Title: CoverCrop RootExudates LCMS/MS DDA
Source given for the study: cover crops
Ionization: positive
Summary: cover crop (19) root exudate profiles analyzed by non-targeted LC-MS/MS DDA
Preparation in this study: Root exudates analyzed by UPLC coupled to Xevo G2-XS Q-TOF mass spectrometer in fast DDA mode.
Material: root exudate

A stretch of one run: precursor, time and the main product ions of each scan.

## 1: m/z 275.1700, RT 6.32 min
	(105.0723 1.00)
	(107.0868 0.36)
	(119.0855 0.39)
	(131.0883 0.51)
	(133.1018 0.46)
	(143.0851 0.55)
	(145.1027 0.70)
	(157.1049 0.84)
	(173.1338 0.43)
	(199.1439 0.33)

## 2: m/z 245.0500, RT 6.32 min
	(93.0732 0.58)
	(95.0857 0.61)
	(121.0718 0.65)
	(162.1261 0.66)
	(162.1449 0.63)
	(165.0507 1.00)
	(174.0950 0.55)
	(175.1414 0.49)
	(185.1103 0.70)
	(212.1494 0.56)

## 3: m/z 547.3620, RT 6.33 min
	(114.0888 1.00)
	(207.0728 0.45)
	(207.1639 0.42)
	(235.1425 0.46)
	(309.0909 0.43)
	(416.1933 0.45)
	(454.7131 0.44)
	(492.2495 0.45)
	(507.2581 0.97)
	(530.2929 0.54)

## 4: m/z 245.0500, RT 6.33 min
	(100.0390 0.61)
	(131.0868 0.70)
	(131.0919 0.57)
	(135.0847 1.00)
	(171.0892 0.60)
	(174.0979 0.69)
	(175.0834 0.58)
	(187.1596 0.72)
	(202.1645 0.53)
	(235.1117 0.69)

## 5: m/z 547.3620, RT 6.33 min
	(114.0960 0.77)
	(166.1361 0.57)
	(202.0495 1.00)
	(226.1531 0.71)
	(303.7379 0.81)
	(311.1015 0.58)
	(396.1684 0.69)
	(431.2175 0.55)
	(454.1755 0.61)
	(530.3015 0.83)

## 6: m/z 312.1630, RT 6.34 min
	(211.1124 1.00)
	(225.1283 0.03)
	(253.1275 0.03)
	(254.1545 0.09)
	(269.1781 0.26)
	(270.1847 0.05)
	(271.1352 0.02)
	(282.1470 0.03)
	(297.1753 0.16)

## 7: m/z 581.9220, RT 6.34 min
	(114.0902 0.87)
	(114.0999 0.78)
	(281.1460 0.72)
	(352.3041 0.79)
	(353.2962 0.70)
	(367.8046 0.86)
	(425.3262 0.75)
	(491.3948 0.71)
	(509.9197 0.85)
	(564.2363 1.00)

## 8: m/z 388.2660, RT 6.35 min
	(114.0883 0.12)
	(114.0957 0.34)
	(121.0304 0.09)
	(149.0248 1.00)
	(196.1752 0.21)
	(207.0625 0.27)
	(213.1971 0.17)
	(297.0398 0.11)
	(297.0490 0.13)
	(306.1741 0.10)

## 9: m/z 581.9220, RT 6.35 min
	(114.0915 1.00)
	(269.2267 0.77)
	(323.2584 0.60)
	(353.2934 0.74)
	(359.7756 0.65)
	(376.6996 0.72)
	(425.3352 0.72)
	(455.3377 0.61)
	(509.3988 0.72)
	(509.4271 0.86)

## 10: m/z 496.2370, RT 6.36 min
	(71.0185 0.46)
	(114.0916 1.00)
	(152.1098 0.70)
	(266.1187 0.47)
	(321.7230 0.70)
	(344.2586 0.99)
	(354.8764 0.75)
	(411.0446 0.64)
	(449.0123 0.50)
	(461.3699 0.71)

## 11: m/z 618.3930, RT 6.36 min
	(177.0561 0.51)
	(272.1407 0.74)
	(397.3079 0.68)
	(398.3068 0.65)
	(411.0278 0.72)
	(419.6586 0.72)
	(482.4125 0.65)
	(573.2199 0.54)
	(603.7441 0.70)
	(609.9637 1.00)

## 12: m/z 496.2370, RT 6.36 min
	(114.0933 1.00)
	(115.0939 0.24)
	(122.1099 0.18)
	(250.1867 0.20)
	(276.7277 0.19)
	(352.9930 0.20)
	(354.1784 0.31)
	(361.7339 0.18)
	(374.0142 0.19)
	(411.0526 0.20)
